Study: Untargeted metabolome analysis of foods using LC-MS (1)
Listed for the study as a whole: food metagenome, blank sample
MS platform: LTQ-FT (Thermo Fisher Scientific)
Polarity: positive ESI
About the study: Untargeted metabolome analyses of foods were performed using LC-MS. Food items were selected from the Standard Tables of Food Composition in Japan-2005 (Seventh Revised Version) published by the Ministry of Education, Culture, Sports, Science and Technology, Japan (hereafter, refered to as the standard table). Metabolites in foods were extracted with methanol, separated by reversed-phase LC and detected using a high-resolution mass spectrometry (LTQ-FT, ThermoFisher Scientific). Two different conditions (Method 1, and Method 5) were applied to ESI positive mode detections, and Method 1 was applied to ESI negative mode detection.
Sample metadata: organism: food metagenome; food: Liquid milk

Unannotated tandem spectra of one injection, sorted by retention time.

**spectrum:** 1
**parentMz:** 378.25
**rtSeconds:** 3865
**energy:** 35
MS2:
112.9782: 0.063
137.1312: 0.078
139.0884: 0.077
140.9823: 0.072
144.9500: 0.083
154.9440: 0.063
156.9800: 0.074
163.1405: 0.074
176.9573: 0.101
181.1667: 0.071
215.1539: 0.132
255.2476: 0.147
289.1759: 0.137
295.0710: 0.092
329.2506: 0.141
333.2360: 0.064
342.7674: 0.440
343.4134: 0.346
347.0850: 0.072
360.0746: 0.406
361.0342: 1.000
368.3937: 0.187

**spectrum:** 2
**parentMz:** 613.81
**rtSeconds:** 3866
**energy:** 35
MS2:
274.2615: 0.164
296.2137: 0.119
341.3623: 0.110
379.3874: 0.318
412.3618: 0.327
568.1796: 0.074
573.0518: 0.272
587.7852: 0.218
596.0200: 1.000
604.8870: 0.245

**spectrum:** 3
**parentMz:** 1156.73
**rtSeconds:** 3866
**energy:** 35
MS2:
669.7695: 0.348
739.0447: 1.000

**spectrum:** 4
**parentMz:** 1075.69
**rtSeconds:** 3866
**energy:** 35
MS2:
711.8328: 0.503
724.9343: 1.000
866.0167: 0.167
961.6434: 0.208
968.7279: 0.118
1030.4084: 0.852

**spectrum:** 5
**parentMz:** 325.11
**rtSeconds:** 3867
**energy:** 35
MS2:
108.9997: 0.022
110.1309: 0.021
225.0917: 0.021
249.3065: 0.033
258.9897: 0.029
268.1904: 0.594
269.2933: 1.000
270.8010: 0.067
289.0081: 0.336
307.1165: 0.199

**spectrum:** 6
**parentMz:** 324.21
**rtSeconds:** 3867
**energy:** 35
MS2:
212.0863: 0.043
268.1187: 1.000

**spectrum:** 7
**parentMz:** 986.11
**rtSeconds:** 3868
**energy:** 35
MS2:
624.7905: 0.184
648.5562: 0.265
668.1598: 0.168
672.6968: 0.477
742.4674: 0.774
754.4758: 0.832
781.8422: 0.243
826.5823: 0.133
855.1583: 1.000
855.9985: 0.136
958.3508: 0.168
964.9244: 0.313
978.4272: 0.385

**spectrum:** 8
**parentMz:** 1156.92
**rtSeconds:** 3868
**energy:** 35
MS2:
458.1672: 0.090
875.3894: 0.148
1074.7052: 0.184
1094.6637: 0.096
1100.3691: 1.000
1138.8574: 0.276
1139.5586: 0.085
1142.7622: 0.049

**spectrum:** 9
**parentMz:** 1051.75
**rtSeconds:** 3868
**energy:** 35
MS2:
641.9518: 0.683
1004.9702: 0.961
1015.4465: 1.000

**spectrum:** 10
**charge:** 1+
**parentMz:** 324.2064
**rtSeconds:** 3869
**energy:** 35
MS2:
212.1428: 0.026
268.1660: 1.000

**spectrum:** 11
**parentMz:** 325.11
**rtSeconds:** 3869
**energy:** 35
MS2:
144.8666: 0.030
162.9358: 0.031
182.9758: 0.022
268.1636: 0.617
269.3024: 1.000
271.1968: 0.079
279.0535: 0.026
289.0145: 0.159
307.2197: 0.197
310.0830: 0.020

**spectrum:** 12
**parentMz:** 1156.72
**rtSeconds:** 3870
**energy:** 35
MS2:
357.7718: 0.438
865.3394: 0.076
1130.0598: 0.417
1131.6837: 1.000
1132.6152: 0.349
1137.9727: 0.266

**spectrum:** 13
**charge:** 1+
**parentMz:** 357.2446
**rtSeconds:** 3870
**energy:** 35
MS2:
243.1541: 0.031
321.2866: 0.094
339.2289: 1.000

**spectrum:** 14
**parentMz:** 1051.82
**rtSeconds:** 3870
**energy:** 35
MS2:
502.1754: 1.000
532.3483: 0.910

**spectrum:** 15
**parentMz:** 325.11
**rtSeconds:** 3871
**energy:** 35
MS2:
212.1942: 0.025
268.1545: 1.000
269.1705: 0.504
270.9500: 0.029
288.8449: 0.094
307.1454: 0.126

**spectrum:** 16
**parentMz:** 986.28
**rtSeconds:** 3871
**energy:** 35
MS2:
552.8784: 0.041
662.1740: 0.105
821.6338: 0.068
828.3622: 1.000
839.3971: 0.148
859.5261: 0.093
862.1849: 0.041
899.3595: 0.041
941.6350: 0.209
960.4036: 0.211
964.1292: 0.910

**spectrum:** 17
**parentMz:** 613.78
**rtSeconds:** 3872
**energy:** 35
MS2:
286.3001: 0.684
290.2208: 0.359
369.3707: 0.241
399.4796: 0.583
427.4868: 0.117
429.2068: 0.257
440.4114: 0.927
455.4003: 0.117
483.1672: 0.586
595.3721: 0.778
604.9131: 1.000

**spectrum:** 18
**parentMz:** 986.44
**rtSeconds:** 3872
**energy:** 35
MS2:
284.2876: 0.091
347.7309: 0.262
385.2007: 0.124
441.4822: 0.096
632.9452: 0.068
743.3797: 0.301
754.1956: 0.284
772.3364: 0.995
881.5599: 1.000
938.4249: 0.226
964.9269: 0.511
965.8096: 0.365
966.8922: 0.372
970.8472: 0.148

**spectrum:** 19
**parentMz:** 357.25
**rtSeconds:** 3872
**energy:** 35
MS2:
161.2017: 0.023
263.2149: 0.031
321.2639: 0.142
339.2258: 1.000

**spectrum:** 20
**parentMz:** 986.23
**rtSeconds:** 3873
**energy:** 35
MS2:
450.7846: 0.215
682.4987: 0.053
802.0918: 1.000
885.8248: 0.077
977.3982: 0.147

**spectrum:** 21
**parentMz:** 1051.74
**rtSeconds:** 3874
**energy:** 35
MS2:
308.2731: 0.044
455.4649: 0.048
635.4415: 0.152
775.5455: 0.078
960.5549: 0.034
1026.7400: 1.000
1035.5518: 0.052

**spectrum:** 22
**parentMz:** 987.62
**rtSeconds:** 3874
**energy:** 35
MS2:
612.8041: 0.425
678.0430: 0.061
691.3696: 0.069
724.3275: 0.085
777.0226: 0.329
903.0139: 0.499
918.5690: 0.110
965.4696: 0.054
967.2073: 1.000
968.8745: 0.365
974.3308: 0.254

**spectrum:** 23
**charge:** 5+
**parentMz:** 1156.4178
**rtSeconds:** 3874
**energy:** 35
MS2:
1231.6299: 0.096
1784.0983: 0.214
1859.6500: 0.115
1902.6534: 0.245
1919.9358: 0.187
1932.9596: 0.098
1949.0393: 0.115
1971.5084: 0.264
1973.4373: 0.264
1975.9143: 0.155
1978.5168: 0.290
1979.7332: 0.250
1981.4303: 0.164
1983.9108: 0.119
1985.9319: 0.125
1989.2787: 1.000
1992.1527: 0.267
1992.9998: 0.361
1993.7209: 0.159
1997.0187: 0.100
1997.8180: 0.094
1999.3522: 0.782

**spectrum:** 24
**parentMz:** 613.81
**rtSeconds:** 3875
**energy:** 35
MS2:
356.8127: 0.277
363.7963: 0.212
486.2676: 0.161
512.1177: 0.336
523.3130: 0.484
541.7128: 0.190
553.4143: 0.601
567.3784: 0.396
577.2256: 1.000
578.0957: 0.149
591.6509: 0.357
595.2087: 0.911
596.0886: 0.139

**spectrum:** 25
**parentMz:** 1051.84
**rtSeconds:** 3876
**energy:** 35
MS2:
577.6801: 1.000
664.0687: 0.184
765.8630: 0.389

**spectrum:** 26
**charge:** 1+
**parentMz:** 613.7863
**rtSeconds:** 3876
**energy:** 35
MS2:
282.7062: 0.093
365.2958: 0.507
423.0323: 0.539
478.7107: 0.849
493.0384: 0.138
495.1887: 0.256
512.6617: 0.140
526.9342: 0.212
534.4155: 1.000
553.3969: 0.271
566.8658: 0.435
595.0967: 0.246

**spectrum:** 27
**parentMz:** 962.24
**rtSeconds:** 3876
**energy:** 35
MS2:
661.0568: 1.000
919.1494: 0.266

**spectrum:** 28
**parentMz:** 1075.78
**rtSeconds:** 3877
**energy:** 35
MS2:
979.8871: 0.616
1037.1859: 1.000

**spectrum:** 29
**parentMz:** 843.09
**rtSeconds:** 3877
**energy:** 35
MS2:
268.7971: 0.739
445.2892: 0.382
548.5321: 1.000
668.6926: 0.204

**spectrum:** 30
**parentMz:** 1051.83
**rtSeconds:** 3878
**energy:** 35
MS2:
548.2076: 0.049
787.4722: 0.131
962.1415: 0.055
1026.2949: 1.000
1027.9548: 0.100
1029.0060: 0.267
1034.1218: 0.156
1039.1691: 0.650

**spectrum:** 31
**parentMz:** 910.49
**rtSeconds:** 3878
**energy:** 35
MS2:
648.2322: 0.737
792.1470: 0.473
830.5201: 0.132
837.8065: 1.000
864.3312: 0.405
873.5220: 0.228
892.1337: 0.376

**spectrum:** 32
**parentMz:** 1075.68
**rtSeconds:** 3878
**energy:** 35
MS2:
461.8245: 0.212
742.2551: 1.000
854.9933: 0.389
982.1907: 0.947

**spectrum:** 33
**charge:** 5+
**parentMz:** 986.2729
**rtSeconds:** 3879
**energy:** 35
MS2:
1185.7383: 0.137
1903.8207: 0.118
1931.0466: 0.332
1940.1420: 0.244
1941.9509: 0.336
1946.4740: 0.140
1947.2371: 0.282
1950.1292: 0.218
1951.3246: 0.229
1960.8489: 0.336
1970.4447: 0.179
1972.0685: 0.108
1973.8772: 0.125
1974.5862: 0.229
1980.3160: 0.875
1982.5233: 0.234
1983.9613: 0.227
1986.2345: 1.000
1989.5404: 0.389
1994.6935: 0.212
1995.9684: 0.159
1999.5731: 0.169

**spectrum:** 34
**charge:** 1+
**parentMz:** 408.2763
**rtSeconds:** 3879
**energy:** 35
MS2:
173.0226: 0.099
201.0674: 0.114
217.1430: 0.051
219.1935: 0.119
265.1137: 0.109
271.2315: 0.116
274.1377: 0.270
345.3485: 0.462
348.3952: 0.152
354.2098: 0.153
355.1308: 0.380
364.2868: 0.158
366.8629: 0.085
372.0143: 0.570
372.8460: 0.493
373.4572: 0.239
390.1663: 1.000
391.2324: 0.644

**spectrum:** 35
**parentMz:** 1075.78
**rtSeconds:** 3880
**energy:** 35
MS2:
309.7913: 1.000
358.2619: 0.574
715.2821: 0.861

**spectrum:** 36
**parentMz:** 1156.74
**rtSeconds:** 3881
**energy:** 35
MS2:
1025.1149: 1.000

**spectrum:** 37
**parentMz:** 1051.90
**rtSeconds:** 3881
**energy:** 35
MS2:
388.4225: 0.043
778.7781: 0.311
835.2566: 0.075
984.0100: 0.107
991.1260: 0.147
1011.7662: 1.000
1036.8444: 0.227

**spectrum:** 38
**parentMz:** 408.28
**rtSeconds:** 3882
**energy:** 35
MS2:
138.9663: 0.064
152.0892: 0.183
183.1748: 0.145
199.0445: 0.234
207.9662: 0.157
213.2672: 0.079
229.0593: 0.180
243.1456: 0.182
255.1345: 0.135
281.1089: 0.141
295.2870: 0.320
309.3524: 1.000
324.9731: 0.064
337.0967: 0.266
341.3232: 0.609
342.7148: 0.365
357.0711: 0.206
359.3659: 0.689
364.2263: 0.317
377.3083: 0.167
391.3935: 0.759
399.4384: 0.328

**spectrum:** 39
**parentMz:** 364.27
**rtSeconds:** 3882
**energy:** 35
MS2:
156.8061: 0.060
169.0728: 0.067
170.8825: 0.069
183.9765: 0.066
185.1841: 0.060
203.0578: 0.091
227.9405: 0.069
243.9252: 0.067
245.1170: 0.181
264.1144: 0.119
265.2483: 0.055
275.2660: 0.089
286.1763: 0.061
305.1904: 0.631
306.2072: 0.050
307.0468: 0.056
310.2013: 0.088
315.2040: 0.160
316.8991: 0.042
326.0092: 0.070
346.3071: 0.325
347.2067: 1.000

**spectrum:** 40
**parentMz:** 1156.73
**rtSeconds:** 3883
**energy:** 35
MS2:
338.3943: 0.885
500.8043: 0.207
939.3934: 1.000

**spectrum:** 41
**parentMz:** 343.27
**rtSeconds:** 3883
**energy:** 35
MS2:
222.7765: 0.043
307.2606: 0.035
325.3354: 1.000

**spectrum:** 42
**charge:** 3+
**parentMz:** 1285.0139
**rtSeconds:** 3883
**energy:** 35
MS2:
1843.6027: 0.161
1852.0438: 0.068
1876.1321: 0.381
1922.4152: 0.113
1950.0710: 0.061
1951.5663: 0.185
1957.9899: 1.000
1965.5636: 0.053
1967.7268: 0.271
1972.3455: 0.137
1975.6298: 0.243
1977.2535: 0.117
1978.7125: 0.107
1980.3816: 0.151
1981.1335: 0.067
1982.3795: 0.148
1983.5701: 0.089
1987.2224: 0.085
1988.0330: 0.156
1990.1803: 0.222
1992.0131: 0.148
1997.9430: 0.078

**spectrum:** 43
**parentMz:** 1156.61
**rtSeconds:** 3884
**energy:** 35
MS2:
891.8147: 0.485
1024.5933: 0.614
1124.1246: 0.436
1133.2267: 1.000
1137.6917: 0.335

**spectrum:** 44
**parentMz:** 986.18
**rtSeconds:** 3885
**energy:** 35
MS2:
418.9990: 0.178
627.5469: 0.144
752.8248: 0.214
792.2084: 1.000
801.8488: 0.164
861.6436: 0.325
862.3680: 0.143
864.3545: 0.202
895.5774: 0.086
918.2675: 0.716
966.2115: 0.105
967.3464: 0.383
970.1331: 0.632
975.9222: 0.351

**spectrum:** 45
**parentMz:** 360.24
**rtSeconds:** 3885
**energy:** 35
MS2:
107.1199: 0.239
180.0460: 0.082
182.8855: 0.113
199.2225: 0.354
205.1189: 0.140
207.2509: 0.163
209.1840: 0.131
232.1219: 0.089
265.1453: 0.106
275.3286: 0.283
289.3155: 0.214
299.2679: 0.079
300.1162: 0.166
306.9120: 0.175
311.1802: 0.210
324.0125: 0.122
325.1082: 0.396
328.7010: 0.111
329.3383: 0.181
330.1934: 0.251
342.3060: 1.000
343.0512: 0.186

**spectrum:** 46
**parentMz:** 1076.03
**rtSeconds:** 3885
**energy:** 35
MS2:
730.9535: 0.482
785.8547: 0.930
989.6683: 0.458
1044.5486: 0.718
1056.0192: 1.000

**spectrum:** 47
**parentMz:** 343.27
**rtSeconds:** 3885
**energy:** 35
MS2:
289.1987: 0.023
294.2974: 0.029
307.2729: 0.048
325.2321: 1.000
326.0685: 0.028

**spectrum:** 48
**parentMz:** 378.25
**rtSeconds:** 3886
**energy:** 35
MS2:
136.9790: 0.248
144.9683: 0.170
162.8589: 0.133
165.0481: 0.153
182.9673: 0.397
191.2443: 0.154
216.8426: 0.150
266.9546: 0.153
277.2344: 0.178
289.0023: 0.399
290.9301: 0.154
311.2848: 0.231
323.0525: 0.218
326.7506: 0.196
328.3689: 0.193
329.2275: 0.349
337.1443: 0.168
341.9202: 0.263
342.9876: 1.000
360.0058: 0.856
361.0609: 0.390
361.6627: 0.154

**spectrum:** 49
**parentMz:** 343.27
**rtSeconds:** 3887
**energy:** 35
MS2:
169.0467: 0.022
268.8681: 0.026
297.1676: 0.020
307.0468: 0.040
325.2029: 1.000
326.1612: 0.030

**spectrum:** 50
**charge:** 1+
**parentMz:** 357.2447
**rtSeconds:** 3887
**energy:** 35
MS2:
177.1710: 0.023
201.0013: 0.024
251.3170: 0.134
265.3321: 0.046
281.3256: 0.038
292.3655: 0.029
299.9675: 0.023
323.2314: 0.058
340.1826: 0.024
341.3330: 1.000
342.2425: 0.021
349.8071: 0.025

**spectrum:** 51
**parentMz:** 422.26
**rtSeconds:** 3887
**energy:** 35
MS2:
135.0212: 0.178
177.1151: 0.143
195.0130: 0.441
204.1906: 0.106
214.8974: 0.094
225.1924: 0.179
233.0658: 0.149
271.2819: 0.157
276.3477: 0.276
279.1924: 0.148
297.3470: 0.301
337.3909: 0.966
355.3390: 0.858
357.3423: 0.179
369.1174: 1.000
373.3062: 0.340
386.8784: 0.863
391.1362: 0.573
403.3025: 0.210
404.3783: 0.472
409.6699: 0.130
413.0522: 0.289

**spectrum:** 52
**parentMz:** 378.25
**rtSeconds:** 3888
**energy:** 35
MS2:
113.1010: 0.164
135.1485: 0.351
136.9264: 0.250
141.0345: 0.167
144.9573: 0.105
148.9532: 0.139
155.0733: 0.201
193.1959: 0.170
208.9876: 0.110
217.2250: 0.140
221.2710: 0.292
225.1714: 0.110
284.8246: 0.113
289.0404: 0.238
324.9501: 0.130
328.2631: 0.098
328.9555: 0.132
337.0202: 0.118
341.3179: 0.170
346.7834: 0.117
360.2767: 1.000
361.0345: 0.441

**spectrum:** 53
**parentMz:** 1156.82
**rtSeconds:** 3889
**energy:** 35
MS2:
329.0599: 0.219
1047.6786: 1.000
1121.2262: 0.062

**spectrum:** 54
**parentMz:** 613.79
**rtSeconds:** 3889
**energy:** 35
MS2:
296.0020: 0.075
335.0753: 0.050
351.3414: 0.539
353.1395: 0.070
355.0060: 0.070
372.9797: 0.152
429.0640: 0.118
457.2276: 0.129
482.4486: 0.147
498.9921: 0.084
503.2365: 0.167
526.0071: 0.103
535.3897: 0.169
539.4761: 0.635
575.7071: 0.132
578.0629: 0.051
595.8958: 1.000

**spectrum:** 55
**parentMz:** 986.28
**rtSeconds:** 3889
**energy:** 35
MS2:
419.0231: 0.324
690.4094: 0.080
792.1666: 0.580
897.4753: 1.000
937.4598: 0.887
944.4536: 0.239
950.0167: 0.141
956.8340: 0.055
957.9155: 0.093

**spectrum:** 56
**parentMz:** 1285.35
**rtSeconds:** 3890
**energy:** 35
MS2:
505.5089: 0.986
589.4756: 0.153
721.2749: 0.222
794.2128: 0.434
867.0043: 0.275
870.6270: 0.186
905.1180: 1.000
1078.2363: 0.475
1095.1432: 0.556
1133.7498: 0.917
1201.7539: 0.501
1266.8129: 0.173
1269.3512: 0.619

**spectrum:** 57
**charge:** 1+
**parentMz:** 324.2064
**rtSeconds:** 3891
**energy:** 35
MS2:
212.0867: 0.042
268.1523: 1.000

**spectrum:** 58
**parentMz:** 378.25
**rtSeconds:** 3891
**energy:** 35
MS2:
122.1029: 0.240
136.8993: 0.130
144.9452: 0.512
167.1468: 0.094
187.1803: 0.114
192.8272: 0.148
223.0935: 0.141
227.2172: 0.127
228.0629: 0.093
255.0449: 0.213
278.3046: 0.095
288.3349: 0.196
288.9909: 0.297
329.3229: 0.388
332.8728: 0.239
337.3866: 0.101
342.8307: 0.674
347.2940: 0.106
356.3039: 0.150
360.0681: 1.000
361.0519: 0.878
369.3419: 0.385

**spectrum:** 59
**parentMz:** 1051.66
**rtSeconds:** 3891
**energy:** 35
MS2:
396.2094: 1.000
743.4899: 0.161
1007.3508: 0.114

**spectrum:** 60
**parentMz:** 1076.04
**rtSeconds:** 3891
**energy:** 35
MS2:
786.0177: 1.000

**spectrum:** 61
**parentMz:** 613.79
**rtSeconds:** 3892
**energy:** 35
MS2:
230.2198: 0.389
352.3901: 0.560
365.3765: 0.199
386.1584: 0.289
392.3966: 0.184
460.0435: 0.411
467.5497: 0.370
517.5615: 0.238
541.0394: 0.280
551.1954: 0.141
561.1992: 0.453
563.2061: 0.469
577.3766: 0.514
581.2467: 0.551
585.8887: 0.141
595.9193: 1.000
596.8205: 0.303

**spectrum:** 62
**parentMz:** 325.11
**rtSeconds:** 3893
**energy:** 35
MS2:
212.0039: 0.043
268.1274: 1.000
269.2242: 0.543
288.9211: 0.099
307.1660: 0.111

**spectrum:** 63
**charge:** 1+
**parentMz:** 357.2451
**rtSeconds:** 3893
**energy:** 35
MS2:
321.2995: 0.102
339.3082: 1.000
